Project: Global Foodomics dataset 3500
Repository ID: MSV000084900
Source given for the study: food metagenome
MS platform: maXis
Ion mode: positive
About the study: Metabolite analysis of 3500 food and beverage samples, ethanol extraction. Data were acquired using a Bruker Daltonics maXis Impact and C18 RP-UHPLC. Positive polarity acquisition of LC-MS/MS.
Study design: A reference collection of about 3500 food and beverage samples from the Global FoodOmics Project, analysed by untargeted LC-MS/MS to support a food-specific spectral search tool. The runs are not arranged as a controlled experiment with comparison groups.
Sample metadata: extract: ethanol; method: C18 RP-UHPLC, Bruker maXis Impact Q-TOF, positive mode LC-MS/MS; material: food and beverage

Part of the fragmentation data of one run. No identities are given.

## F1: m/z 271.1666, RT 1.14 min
139.0881 100
271.1645 59
110.0842 19
137.0470 16
125.0729 8
111.0918 8
140.0891 6

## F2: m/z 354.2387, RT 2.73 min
354.2401 100
241.1561 21
128.1077 5
309.1736 3

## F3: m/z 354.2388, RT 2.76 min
354.2386 100
241.1563 32
309.1865 7
84.0827 6
116.1087 6
144.1041 5

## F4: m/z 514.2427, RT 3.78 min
514.2468 100
124.1134 44
356.1487 11
129.1022 9
93.0686 7
205.0485 5
145.0316 5
125.1146 5
169.1334 5
318.1678 5

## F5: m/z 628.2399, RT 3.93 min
175.0770 100
137.0600 49
163.0762 29
176.0798 12
325.1450 8
268.0817 8
138.0652 7
343.1598 5
124.0407 5
131.0498 4
164.0759 4
313.1411 4
106.0286 4
147.0813 4
625.0338 4
326.1505 3

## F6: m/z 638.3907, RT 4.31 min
124.1134 100
638.3901 74
458.3289 31
460.3435 17
476.3359 10
142.1245 9
125.1133 8
459.3304 8
239.1507 5
461.3431 5
238.1453 4
96.0792 4
107.0866 4

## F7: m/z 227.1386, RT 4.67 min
138.0924 100
153.1165 28
227.1410 18
139.0926 6
152.1080 4

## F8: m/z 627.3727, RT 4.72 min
624.0333 100
289.2177 62
465.3207 54
625.0400 18
290.2158 16
466.3277 14
542.0162 13
447.3097 9
298.2112 8
253.1934 8
370.1682 7
145.0488 6
161.1319 6
373.2783 6
478.9868 6
415.9794 5
271.2022 5
372.1689 5
399.2658 5
622.0402 5

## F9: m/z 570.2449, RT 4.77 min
279.0396 100
237.0304 20
393.0721 17
483.1019 16
261.0297 14
467.1062 13
107.0851 12
321.0468 10
297.0530 8
489.2547 8
219.0179 8
189.0142 7
342.1321 7
255.0424 7
373.0525 6
129.0561 6
200.0497 6
85.0298 5
312.1213 5
201.0072 5
137.0439 5
175.1545 5
363.0622 5
407.0966 4
123.1174 4
161.1323 4
95.0844 4
381.0766 4
149.1355 4
109.1032 4
271.2396 4
405.0675 4

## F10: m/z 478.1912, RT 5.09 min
193.0865 100
194.0902 14
165.0891 14
133.0673 8
161.0607 5
164.0826 3
184.0712 3
135.0814 3

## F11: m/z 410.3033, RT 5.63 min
114.0668 100
410.3017 29
392.2900 5
140.0656 4

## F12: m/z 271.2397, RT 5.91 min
135.0441 100
201.0549 75
143.0497 36
115.0543 34
171.0448 22
180.1381 20
159.0455 14
269.1870 12
254.2496 11
173.0606 10
145.0665 8
150.0548 5
152.1068 5
202.0592 5
117.0719 4
136.0491 4
206.1175 3

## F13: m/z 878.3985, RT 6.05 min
308.1265 100
309.1297 18
326.1369 12

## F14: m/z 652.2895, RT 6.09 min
367.1525 100
308.1267 34
368.1561 24
388.1087 20
370.0981 12
309.1294 9
186.0657 7
286.1444 5
369.1683 4

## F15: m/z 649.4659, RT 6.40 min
337.2355 100
335.2200 51
338.2398 18
336.2233 10

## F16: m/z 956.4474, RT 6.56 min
334.1424 100
335.1461 20
352.1532 11
336.1521 5

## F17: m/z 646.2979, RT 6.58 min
334.1422 100
335.1462 21
337.2365 20
335.2191 7
333.2040 4
352.1523 4
336.1505 4

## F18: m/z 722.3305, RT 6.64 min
411.1783 100
412.1819 28
216.0774 25
193.0866 8
217.0813 6
333.2017 4
335.2208 4
441.1862 3

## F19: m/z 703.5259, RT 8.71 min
577.5195 100
578.5220 48
184.0754 47
575.5051 35
576.5089 20
574.4924 13
239.2370 12
313.2742 10
183.0424 8
123.1176 6
579.5204 6
578.4620 6
265.2550 5

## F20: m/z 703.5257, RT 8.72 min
577.5176 100
184.0746 64
575.5038 54
578.5273 35
576.5081 26
183.0449 15
574.4924 14
579.5244 14
121.0999 11
265.2538 8
313.2749 7
239.2371 7
151.1511 6
124.1232 6
263.2378 6
109.1009 5
221.2321 5

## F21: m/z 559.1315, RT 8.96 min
559.1317 100
357.0697 22
301.0607 16
223.0617 15
225.0470 15
287.0083 12
358.0708 11
299.0648 10
355.0696 10
300.0707 8
302.0616 8
285.0092 7
356.0695 6
227.0424 5
286.0084 5
283.0555 5
359.0597 4
228.0450 4

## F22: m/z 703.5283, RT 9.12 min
577.5192 100
575.5044 50
578.5247 49
184.0735 38
239.2382 14
576.5087 14
183.0420 14
574.4923 12
579.5294 11
313.2727 10
265.2575 8
135.1155 5
155.0056 5
137.1320 4
339.2858 4
240.2393 4
123.1201 3

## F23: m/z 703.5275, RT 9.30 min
577.5199 100
578.5212 47
184.0746 39
575.5059 33
576.5082 18
183.0423 12
239.2371 11
574.4965 11
313.2746 10
579.5309 7
265.2538 6
109.1026 6
123.1181 5
247.2422 5
314.2776 5
85.1000 4
95.0855 4
339.2853 4
421.2891 4
184.0429 3
149.1402 3
221.2278 3
163.1480 3
337.2742 3
155.1808 3
185.0780 3

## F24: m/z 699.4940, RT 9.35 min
577.5192 100
575.5026 75
573.4904 59
313.2756 28
578.5284 26
576.5127 26
184.0733 25
574.4896 22
183.0418 17
239.2390 14
148.9959 13
265.2527 11
95.0852 10
149.1336 10
699.4942 7
135.1161 7
123.1192 6
339.2865 5

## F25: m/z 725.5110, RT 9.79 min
184.0745 100
148.9989 90
599.5019 63
725.5097 56
600.5067 37
603.5322 34
601.5156 25
723.4951 24
597.4869 23
577.5208 21
598.4904 11
578.5235 10
183.0429 8
722.4861 8
602.5193 8
135.1156 8
265.2542 8
469.2730 8
604.5399 7
201.0533 6
337.2763 6
95.0871 6
239.2348 6
443.2552 6
167.0074 5
123.1204 5
263.2362 5
575.4927 5
335.2548 5
339.2908 5
574.4856 5
247.2401 5
576.5074 5
109.1034 5
551.5059 4
617.5029 4

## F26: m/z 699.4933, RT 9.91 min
577.5195 100
575.5034 62
573.4882 43
313.2728 23
578.5260 21
574.4907 18
576.5052 18
339.2893 17
183.0410 12
95.0872 11
239.2365 10
155.0134 8
265.2552 8
599.5040 6
340.2895 6
151.1496 6
149.1343 5
135.1135 5
148.9990 5
123.1182 5
337.2752 5
335.2570 4
97.1002 4
602.5273 4
121.1021 4
109.1018 4
603.5364 4
175.1508 4

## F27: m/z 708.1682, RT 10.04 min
708.1691 100
578.5259 29
356.0732 13
355.0696 12
357.0654 12
361.0251 12
301.0568 11
579.5297 11
223.0656 8
300.0619 7
287.0108 7
362.0318 7
358.0708 6
580.5304 5
184.0766 5
360.0253 5
299.0691 5
283.0533 4
343.0192 4
432.0942 4
224.0632 4
302.0693 4
577.5107 4
225.0446 4

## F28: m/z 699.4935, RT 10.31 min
577.5226 100
575.5043 58
573.4887 29
576.5105 21
313.2738 19
574.4873 17
578.5210 16
339.2928 13
148.9971 13
699.4855 9
183.0436 8
697.4748 7
95.0882 6
599.4883 6
85.1012 6
109.1009 6
335.2580 6
551.5058 5
337.2742 5
121.1031 5
81.0691 5
149.1337 5
261.2230 5
239.2335 5
137.1332 4
184.0749 4
603.5235 4
575.4279 4

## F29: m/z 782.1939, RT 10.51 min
782.1880 100
184.0745 28
355.0689 21
357.0676 18
356.0702 18
299.0663 12
358.0685 10
359.0661 10
301.0599 9
359.0332 8
224.0669 8
655.5626 8
300.0605 8
360.0288 7
223.0659 7
373.0973 7
285.0120 7
431.0867 6
361.0224 6
281.0517 6
297.0826 5
432.0865 5
225.0627 4
430.0851 4
372.1067 4
286.0099 4
169.0535 4
362.0270 4
778.5470 4
287.0059 4
429.0917 3
302.0526 3

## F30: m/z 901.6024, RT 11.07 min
901.5984 100
899.6185 5
475.2807 5
533.3318 4
823.5333 4
649.4109 3
